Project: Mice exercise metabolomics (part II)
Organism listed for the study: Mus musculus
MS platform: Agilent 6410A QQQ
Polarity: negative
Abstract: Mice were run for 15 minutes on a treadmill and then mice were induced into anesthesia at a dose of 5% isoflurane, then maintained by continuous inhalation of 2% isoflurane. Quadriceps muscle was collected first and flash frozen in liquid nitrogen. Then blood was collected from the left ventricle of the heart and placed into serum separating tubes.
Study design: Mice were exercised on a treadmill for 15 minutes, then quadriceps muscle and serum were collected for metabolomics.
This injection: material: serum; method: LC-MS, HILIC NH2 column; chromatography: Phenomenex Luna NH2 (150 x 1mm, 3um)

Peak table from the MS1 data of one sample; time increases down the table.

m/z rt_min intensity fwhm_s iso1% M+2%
172.833 2.13 8.5e2 5 - -
177.041 2.13 8.2e2 16 - -
201.803 2.13 7.8e2 7 - -
255.821 2.13 7.7e2 4 - -
345.089 2.13 7.0e2 5 - -
248.046 2.15 9.7e2 9 - -
173.958 2.15 7.9e2 16 - -
338.339 2.16 9.2e2 8 - -
164.836 2.16 7.5e2 7 - -
427.361 2.18 1.1e3 15 - -
116.963 2.18 1.0e3 14 - -
271.090 2.18 7.2e2 6 - -
176.982 2.23 1.1e3 12 - -
193.054 2.26 1.6e3 19 - -
223.029 2.26 1.6e3 24 - -
297.049 2.26 7.5e2 13 - -
165.041 2.28 2.0e3 25 - -
205.109 2.28 1.4e3 11 - -
313.080 2.30 1.2e3 17 - -
94.926 2.30 1.1e3 23 - -
365.242 2.30 7.5e2 19 - -
232.923 2.30 7.1e2 4 - -
257.921 2.33 8.1e2 15 - -
268.801 2.35 1.6e3 14 - -
92.928 2.35 1.6e3 27 - -
388.820 2.35 1.0e3 10 - -
266.803 2.35 9.2e2 17 - -
1031.978 2.36 1.8e3 21 30 -
386.817 2.36 1.0e3 8 - -
896.022 2.36 9.7e2 19 - -
312.907 2.36 8.6e2 23 - -
223.131 2.36 7.5e2 9 - -
150.887 2.38 8.1e2 22 - -
152.884 2.38 7.8e2 20 - -
129.055 2.38 7.5e2 22 - -
185.154 2.38 7.0e2 27 - -
120.036 2.40 8.4e2 8 - -
390.826 2.41 9.6e2 11 - -
270.800 2.41 9.1e2 11 - -
138.020 2.41 8.2e2 36 - -
241.217 2.43 1.3e3 67 - -
211.133 2.43 9.6e2 15 - -
332.918 2.43 9.5e2 16 - -
429.184 2.43 8.0e2 5 - -
143.071 2.43 7.3e2 10 - -
388.824 2.45 1.4e3 18 - -
152.884 2.45 8.2e2 21 - -
425.165 2.45 7.8e2 11 - -
353.138 2.45 7.5e2 5 - -
284.267 2.46 1.7e3 36 - -
705.991 2.46 1.6e3 23 - -
116.929 2.46 1.5e3 10 - -
855.978 2.46 1.2e3 21 - -
293.179 2.46 1.2e3 24 - -
483.207 2.46 1.1e3 7 - -
390.820 2.46 1.1e3 17 - -
485.209 2.46 1.0e3 9 - -
827.987 2.46 1.0e3 22 - -
263.054 2.46 1.0e3 7 - -
411.175 2.46 9.7e2 8 - -
525.250 2.46 8.7e2 11 - -
413.174 2.46 8.1e2 14 - -
441.190 2.46 8.0e2 11 - -
451.219 2.46 7.5e2 8 - -
121.030 2.48 1.6e3 28 - -
352.857 2.48 1.0e3 28 - -
439.178 2.48 9.8e2 7 - -
429.191 2.48 8.6e2 4 - -
354.859 2.48 8.6e2 5 - -
177.040 2.48 8.2e2 10 - -
473.221 2.48 7.8e2 10 - -
415.183 2.48 7.8e2 16 - -
371.149 2.48 7.0e2 8 - -
136.892 2.50 1.7e3 29 - -
129.092 2.50 1.7e3 32 - -
236.181 2.50 1.6e3 5 - -
501.217 2.50 1.4e3 8 - -
503.225 2.50 1.2e3 6 - -
369.136 2.50 1.1e3 13 - -
573.241 2.50 9.4e2 6 - -
575.249 2.50 9.4e2 6 - -
333.153 2.50 9.2e2 5 - -
383.151 2.50 9.0e2 9 - -
545.247 2.50 9.0e2 7 - -
385.148 2.50 8.7e2 7 - -
557.247 2.50 8.3e2 9 - -
561.261 2.50 7.5e2 11 - -
539.256 2.50 7.4e2 8 - -
389.177 2.50 7.1e2 13 - -
261.135 2.51 1.7e3 18 - -
302.984 2.51 1.4e3 5 - -
285.182 2.51 1.2e3 9 - -
443.177 2.51 1.1e3 4 - -
515.225 2.51 1.0e3 7 - -
299.122 2.51 9.5e2 5 - -
577.258 2.51 8.7e2 8 - -
527.257 2.51 7.8e2 8 - -
455.194 2.51 7.3e2 12 - -
135.895 2.51 7.0e2 19 - -
449.210 2.51 7.0e2 14 - -
487.299 2.53 1.3e3 10 - -
234.004 2.53 9.8e2 5 - -
487.296 2.55 1.5e3 45 - -
744.954 2.55 1.1e3 6 - -
790.541 2.58 1.9e3 6 59 33
194.908 2.58 1.9e3 46 - -
419.015 2.60 1.2e3 13 - -
199.805 2.60 1.0e3 10 - -
762.508 2.60 9.3e2 6 - -
419.011 2.61 1.5e3 8 - -
116.965 2.61 9.1e2 33 - -
160.843 2.63 7.8e2 6 - -
332.918 2.65 1.1e3 15 - -
176.985 2.65 1.1e3 114 - -
530.966 2.65 1.0e3 8 - -
594.962 2.66 1.6e3 10 - -
180.992 2.66 1.2e3 13 - -
199.807 2.68 8.4e2 11 - -
544.967 2.71 1.5e3 12 - -
480.970 2.71 1.3e3 13 - -
161.843 2.71 9.4e2 42 - -
494.970 2.73 1.2e3 22 - -
269.247 2.73 7.3e2 36 - -
198.955 2.73 7.1e2 29 - -
159.847 2.75 7.6e2 19 - -
253.216 2.75 7.6e2 11 - -
844.946 2.75 7.1e2 11 - -
430.976 2.76 1.0e3 24 - -
210.933 2.78 1.9e3 14 - -
195.812 2.78 1.8e3 234 - -
265.036 2.78 8.4e2 24 - -
430.972 2.78 8.0e2 16 - -
794.952 2.80 1.4e3 10 - -
280.985 2.80 1.2e3 21 - -
262.059 2.80 9.3e2 6 - -
121.028 2.80 9.3e2 14 - -
330.974 2.81 1.2e3 40 - -
286.105 2.81 1.0e3 13 - -
339.033 2.81 8.1e2 9 - -
380.976 2.83 1.2e3 30 - -
744.952 2.83 1.1e3 12 - -
121.031 2.85 1.2e3 8 - -
444.976 2.85 1.1e3 112 - -
159.845 2.86 9.3e2 46 - -
694.957 2.88 1.4e3 17 - -
225.082 2.88 1.1e3 61 - -
293.178 2.88 9.3e2 15 - -
365.033 2.88 8.8e2 47 - -
332.914 2.90 1.0e3 19 - -
261.136 2.91 1.0e3 9 - -
394.979 2.91 7.9e2 27 - -
394.974 2.93 1.0e3 26 - -
174.959 2.93 8.1e2 13 - -
170.832 2.93 7.9e2 25 - -
365.028 2.95 1.1e3 13 - -
345.093 2.95 1.1e3 10 - -
257.925 2.95 8.7e2 65 - -
330.085 2.95 7.5e2 25 - -
158.126 2.95 7.4e2 10 - -
644.960 2.98 1.2e3 50 - -
594.963 2.98 1.2e3 66 - -
325.028 2.98 7.3e2 8 - -
280.985 3.00 1.4e3 136 - -
274.052 3.00 1.3e3 19 22 35
160.842 3.00 1.0e3 15 - -
530.967 3.00 8.2e2 9 - -
162.840 3.03 9.6e2 46 - -
480.970 3.03 7.1e2 92 - -
177.042 3.06 1.5e3 27 - -
344.980 3.06 8.3e2 29 - -
253.219 3.06 8.0e2 38 - -
330.079 3.06 7.7e2 7 - -
544.967 3.08 1.3e3 19 - -
473.279 3.10 9.3e2 10 - -
330.918 3.11 1.9e3 6 30 -
339.038 3.11 1.1e3 19 - -
135.972 3.11 8.5e2 48 - -
152.940 3.11 7.6e2 34 - -
244.987 3.11 7.1e2 44 - -
312.909 3.13 1.6e3 131 - -
262.065 3.13 9.1e2 18 - -
332.920 3.16 9.7e2 17 - -
325.022 3.16 8.4e2 10 - -
261.132 3.18 1.0e3 9 - -
284.268 3.20 1.1e3 21 - -
281.248 3.20 9.7e2 54 - -
430.977 3.20 9.4e2 22 - -
136.939 3.23 1.0e3 13 - -
194.907 3.25 1.4e3 6 - -
121.031 3.26 1.5e3 58 - -
329.093 3.26 8.2e2 7 - -
293.180 3.28 1.8e3 11 28 -
1031.979 3.28 1.1e3 222 - -
269.248 3.28 8.3e2 24 - -
331.918 3.28 7.0e2 19 - -
180.991 3.30 1.3e3 48 - -
418.076 3.30 8.0e2 21 - -
271.160 3.30 7.0e2 16 - -
250.144 3.31 9.2e2 13 - -
234.005 3.33 8.8e2 22 - -
209.069 3.35 1.4e3 70 - -
262.061 3.36 1.2e3 10 - -
160.843 3.36 1.1e3 18 - -
339.198 3.36 1.0e3 11 - -
233.000 3.36 9.5e2 7 - -
330.976 3.38 1.5e3 72 - -
326.030 3.38 1.2e3 50 - -
339.033 3.38 1.1e3 13 - -
1041.041 3.38 7.5e2 159 - -
274.053 3.40 1.8e3 56 - -
345.091 3.40 1.2e3 31 - -
198.957 3.40 8.4e2 41 - -
330.083 3.41 8.3e2 29 - -
705.993 3.43 1.3e3 185 - -
261.133 3.43 1.0e3 7 - -
329.098 3.46 1.1e3 54 - -
326.186 3.48 1.1e3 13 - -
339.328 3.50 1.8e3 10 - -
487.299 3.51 1.0e3 18 - -
173.958 3.51 8.7e2 82 - -
199.806 3.53 1.3e3 92 - -
174.957 3.53 8.1e2 10 - -
257.926 3.55 1.3e3 23 - -
129.093 3.56 1.4e3 139 - -
275.110 3.56 8.7e2 19 - -
170.835 3.56 7.6e2 44 - -
344.984 3.56 7.6e2 9 - -
185.155 3.58 7.6e2 70 - -
544.966 3.60 9.5e2 102 - -
172.833 3.60 8.8e2 8 - -
160.843 3.60 8.4e2 38 - -
261.132 3.61 1.1e3 15 - -
430.974 3.63 8.8e2 51 - -
286.104 3.65 1.2e3 48 - -
152.940 3.65 7.7e2 32 - -
194.989 3.66 9.7e2 47 - -
276.052 3.66 7.8e2 28 - -
297.154 3.68 1.7e3 12 - -
116.967 3.68 7.8e2 35 - -
136.937 3.70 1.2e3 46 - -
225.080 3.70 1.1e3 12 - -
288.070 3.71 7.6e2 7 - -
339.038 3.73 9.0e2 38 - -
594.967 3.73 8.8e2 17 - -
257.822 3.73 7.2e2 18 - -
297.280 3.76 1.3e3 11 - -
172.833 3.78 7.8e2 18 - -
334.151 3.78 7.0e2 36 - -
326.032 3.80 1.1e3 22 - -
160.842 3.80 8.4e2 9 - -
286.913 3.81 1.2e3 63 - -
293.176 3.83 8.3e2 9 - -
177.044 3.85 1.3e3 30 - -
211.068 3.85 1.1e3 10 - -
162.841 3.85 9.3e2 52 - -
325.024 3.86 1.1e3 16 - -
262.064 3.86 9.6e2 55 - -
487.300 3.88 8.4e2 14 - -
291.099 3.88 6.9e2 7 - -
209.071 3.90 1.4e3 20 - -
250.044 3.90 9.5e2 12 - -
173.961 3.90 7.4e2 8 - -
509.347 3.90 7.1e2 12 - -
352.861 3.90 7.0e2 5 - -
232.925 3.91 1.9e3 92 - -
194.913 3.91 1.3e3 15 - -
418.076 3.91 7.5e2 38 - -
365.034 3.93 9.4e2 30 - -
330.086 3.93 9.2e2 6 - -
649.074 3.95 8.7e2 150 - -
288.068 3.96 7.6e2 25 - -
311.299 3.98 9.7e2 9 - -
198.957 4.01 7.6e2 33 - -
744.959 4.01 7.2e2 10 - -
261.136 4.03 9.9e2 7 - -
281.250 4.05 1.2e3 34 - -
388.819 4.05 6.9e2 30 - -
339.033 4.06 8.4e2 7 - -
135.972 4.06 7.3e2 20 - -
325.020 4.08 1.1e3 26 - -
257.927 4.11 9.2e2 25 - -
121.031 4.13 1.3e3 21 - -
276.050 4.13 8.4e2 15 - -
230.988 4.15 1.9e3 62 - -
337.232 4.15 1.1e3 19 - -
159.846 4.16 7.4e2 35 - -
880.021 4.20 9.8e2 174 - -
301.220 4.21 1.4e3 11 - -
727.994 4.21 9.3e2 24 - -
314.908 4.21 7.6e2 63 - -
251.099 4.23 1.2e3 6 - -
234.006 4.23 7.1e2 17 - -
347.094 4.25 7.9e2 33 - -
195.037 4.25 7.6e2 30 - -
172.833 4.26 7.0e2 21 - -
211.064 4.28 1.1e3 6 - -
261.130 4.28 8.4e2 11 - -
233.002 4.30 1.2e3 36 - -
968.003 4.30 9.0e2 150 - -
330.081 4.30 8.7e2 21 - -
794.950 4.30 8.3e2 93 - -
253.218 4.31 7.5e2 45 - -
136.891 4.31 7.5e2 11 - -
365.031 4.33 1.0e3 27 - -
297.246 4.33 1.0e3 22 - -
209.070 4.35 1.4e3 46 - -
211.068 4.35 9.8e2 18 - -
293.178 4.35 8.1e2 39 - -
174.958 4.36 7.7e2 44 - -
225.084 4.40 1.1e3 6 - -
250.042 4.41 1.1e3 77 - -
316.068 4.41 7.3e2 6 - -
288.069 4.43 8.0e2 12 - -
274.053 4.45 1.9e3 43 - -
261.135 4.48 9.7e2 14 - -
180.992 4.51 1.8e3 69 - -
316.064 4.51 1.1e3 15 - -
269.243 4.51 8.1e2 8 - -
332.918 4.53 1.2e3 78 - -
198.956 4.53 9.0e2 13 - -
347.089 4.53 7.7e2 21 - -
253.018 4.53 7.0e2 19 - -
286.104 4.56 1.0e3 22 - -
259.921 4.56 9.0e2 18 - -
276.049 4.56 8.4e2 8 - -
265.150 4.58 8.9e2 7 - -
275.105 4.58 7.7e2 10 - -
244.989 4.60 7.0e2 7 - -
230.986 4.61 1.7e3 12 - -
276.932 4.61 7.2e2 10 - -
255.826 4.63 7.2e2 41 - -
302.222 4.63 7.0e2 21 - -
211.067 4.65 1.1e3 22 - -
330.084 4.65 8.5e2 23 - -
171.103 4.65 7.3e2 13 - -
329.093 4.66 1.1e3 21 - -
286.102 4.66 1.0e3 9 - -
330.978 4.70 1.1e3 14 - -
262.062 4.71 1.1e3 35 - -
192.069 4.71 7.0e2 10 - -
234.005 4.73 8.4e2 29 - -
190.015 4.73 7.9e2 11 - -
209.934 4.73 7.7e2 6 - -
261.135 4.75 1.1e3 22 - -
269.235 4.75 7.7e2 16 - -
194.056 4.75 7.1e2 21 - -
316.061 4.76 7.2e2 6 - -
194.989 4.78 9.7e2 32 - -
380.977 4.81 9.9e2 42 - -
271.088 4.83 1.7e3 33 - -
365.033 4.83 8.7e2 42 - -
265.035 4.83 7.4e2 18 - -
487.298 4.85 8.9e2 13 - -
244.986 4.85 8.0e2 31 - -
345.092 4.86 1.4e3 78 - -
286.105 4.86 1.2e3 35 - -
233.001 4.86 1.1e3 22 - -
162.840 4.86 1.1e3 55 - -
177.042 4.88 1.4e3 59 - -
312.909 4.90 1.5e3 154 - -
332.917 4.90 8.6e2 29 - -
274.054 4.93 1.9e3 18 - -
257.926 4.93 9.6e2 77 - -
275.107 4.93 7.8e2 17 - -
200.175 4.93 7.4e2 17 - -
251.040 4.93 7.3e2 10 - -
444.977 4.95 9.8e2 25 - -
331.102 4.95 8.3e2 12 - -
494.970 4.98 9.2e2 96 - -
380.982 4.98 7.8e2 12 - -
126.907 4.98 7.2e2 16 - -
134.896 5.00 1.9e3 62 - -
177.042 5.00 1.1e3 6 - -
285.180 5.00 1.1e3 11 - -
288.067 5.01 8.0e2 16 - -
199.808 5.03 9.4e2 7 - -
297.188 5.03 8.6e2 9 - -
269.248 5.03 7.8e2 4 - -
250.040 5.05 9.2e2 24 - -
174.956 5.05 7.7e2 36 - -
230.989 5.06 1.6e3 9 - -
195.038 5.06 7.6e2 7 - -
326.031 5.08 1.2e3 81 - -
241.218 5.10 1.2e3 19 - -
265.151 5.10 7.3e2 17 - -
134.895 5.11 1.9e3 21 - -
285.182 5.11 1.2e3 12 - -
344.982 5.11 7.8e2 25 - -
135.972 5.13 8.8e2 13 - -
174.059 5.13 7.0e2 16 - -
235.181 5.15 1.0e3 26 - -
280.985 5.16 1.2e3 54 - -
159.847 5.16 7.6e2 63 - -
211.065 5.18 1.2e3 14 - -
159.844 5.18 1.0e3 8 - -
230.986 5.20 1.6e3 15 - -
185.156 5.21 9.6e2 37 - -
487.297 5.21 8.3e2 16 - -
288.072 5.21 7.3e2 11 - -
233.002 5.23 1.2e3 36 - -
